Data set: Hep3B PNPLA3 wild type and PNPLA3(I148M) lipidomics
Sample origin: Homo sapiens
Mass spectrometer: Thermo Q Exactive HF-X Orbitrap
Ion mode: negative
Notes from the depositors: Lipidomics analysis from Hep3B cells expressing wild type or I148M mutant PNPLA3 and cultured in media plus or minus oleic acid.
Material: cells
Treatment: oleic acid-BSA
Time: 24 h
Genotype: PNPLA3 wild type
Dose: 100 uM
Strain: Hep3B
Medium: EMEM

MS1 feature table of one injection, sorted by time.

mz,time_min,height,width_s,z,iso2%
736.5840,17.11,9.4e4,11,-,-
214.4736,17.11,6.9e4,22,-,-
953.6941,17.11,6.6e4,19,1,-
778.6108,17.11,6.1e4,6,1,-
664.6258,17.11,4.5e4,6,-,-
732.6180,17.11,3.7e4,9,-,-
744.5960,17.13,5.5e4,13,-,-
1059.7627,17.13,4.3e4,7,-,-
868.6047,17.14,1.7e5,7,1,-
936.5929,17.14,7.1e4,6,1,-
757.6465,17.14,3.8e4,43,-,-
244.9005,17.16,5.8e4,53,-,-
314.1122,17.16,4.7e4,104,-,-
802.5608,17.16,4.7e4,40,-,-
763.6037,17.17,1.0e5,8,-,-
781.6080,17.17,8.4e4,80,-,-
1060.7667,17.17,3.9e4,6,-,-
1009.7483,17.19,1.9e5,9,1,27
696.6075,17.22,8.4e4,6,1,-
723.6267,17.22,8.2e4,5,1,-
660.6305,17.22,3.7e4,5,-,-
888.6704,17.23,3.4e5,22,-,-
668.6204,17.23,2.7e5,6,1,-
736.6115,17.23,2.3e5,6,1,14
690.6413,17.23,5.3e4,7,1,-
650.5169,17.23,4.9e4,36,-,-
758.6257,17.23,4.8e4,5,-,-
940.7011,17.23,4.4e4,12,-,-
872.6383,17.25,1.2e5,16,-,-
890.6720,17.25,9.1e4,25,-,-
778.6376,17.26,7.0e4,13,-,-
982.6722,17.26,4.9e4,20,1,-
956.6578,17.26,4.5e4,21,-,-
918.6184,17.28,1.4e5,6,1,-
326.1875,17.28,4.9e4,76,-,-
582.5306,17.28,3.9e4,29,-,-
889.6739,17.30,2.0e5,21,-,-
694.6341,17.30,1.3e5,13,1,-
769.5702,17.30,1.1e5,110,-,-
873.6417,17.30,7.0e4,14,-,-
294.9821,17.30,3.7e4,39,-,-
876.6436,17.31,1.5e5,6,1,-
820.6460,17.31,9.8e4,22,1,-
1035.7634,17.31,7.8e4,9,1,-
930.6869,17.31,5.8e4,11,-,-
610.5613,17.31,5.7e4,62,-,-
974.6744,17.31,5.3e4,11,-,-
1193.6096,17.31,5.0e4,17,-,-
891.6716,17.31,4.5e4,20,-,-
870.7044,17.31,3.7e4,4,-,-
1063.6540,17.33,1.8e5,18,1,-
849.6620,17.33,9.7e4,15,-,-
897.6796,17.33,8.1e4,17,-,-
1675.3856,17.33,5.4e4,10,1,-
1267.6155,17.33,5.1e4,14,-,-
917.6498,17.33,4.9e4,16,-,-
991.9021,17.34,1.7e5,7,1,28
1029.8672,17.34,1.7e5,8,1,-
1001.8418,17.34,1.2e5,7,1,53
989.6497,17.34,1.2e5,14,1,-
1125.8498,17.34,9.1e4,6,1,38
1057.6372,17.34,9.0e4,15,-,-
911.7058,17.34,4.7e4,14,-,-
658.4777,17.34,3.8e4,56,-,-
922.6889,17.34,3.8e4,35,-,-
686.5088,17.34,3.7e4,43,-,-
1059.8891,17.35,1.8e5,5,1,28
943.6527,17.35,7.2e4,14,1,-
1125.6230,17.35,6.0e4,17,-,-
945.7276,17.35,5.2e4,12,1,-
985.6365,17.35,3.6e4,19,-,-
780.6343,17.37,1.1e5,5,1,-
712.6459,17.37,1.1e5,6,1,-
713.5378,17.37,5.6e4,20,-,-
1674.3818,17.37,5.2e4,9,-,-
1080.6347,17.37,4.3e4,14,-,-
1011.6406,17.37,3.8e4,15,1,-
896.6756,17.38,1.4e5,22,-,-
1199.6283,17.38,7.0e4,18,-,-
973.6710,17.38,6.2e4,18,-,-
795.6351,17.38,5.5e4,29,-,-
860.1559,17.38,4.6e4,8,-,-
1079.6287,17.38,3.7e4,19,-,-
509.4937,17.40,2.6e5,149,1,-
732.6127,17.40,2.5e5,5,1,-
1131.6412,17.40,1.2e5,15,1,-
1208.8260,17.40,1.0e5,9,1,-
762.6264,17.40,7.6e4,8,-,-
1058.6403,17.40,6.0e4,14,-,-
876.6851,17.40,5.0e4,19,1,-
898.6827,17.40,4.0e4,15,-,-
859.2307,17.40,4.0e4,13,-,-
670.5915,17.41,3.6e5,6,1,32
634.6146,17.41,2.3e5,6,-,-
697.6100,17.41,2.1e5,6,1,19
794.5966,17.41,1.1e5,5,1,30
678.6406,17.41,4.0e4,4,-,-
826.6332,17.43,1.7e5,8,1,24
1065.6597,17.43,4.4e4,15,-,-
1126.6271,17.43,4.2e4,14,-,-
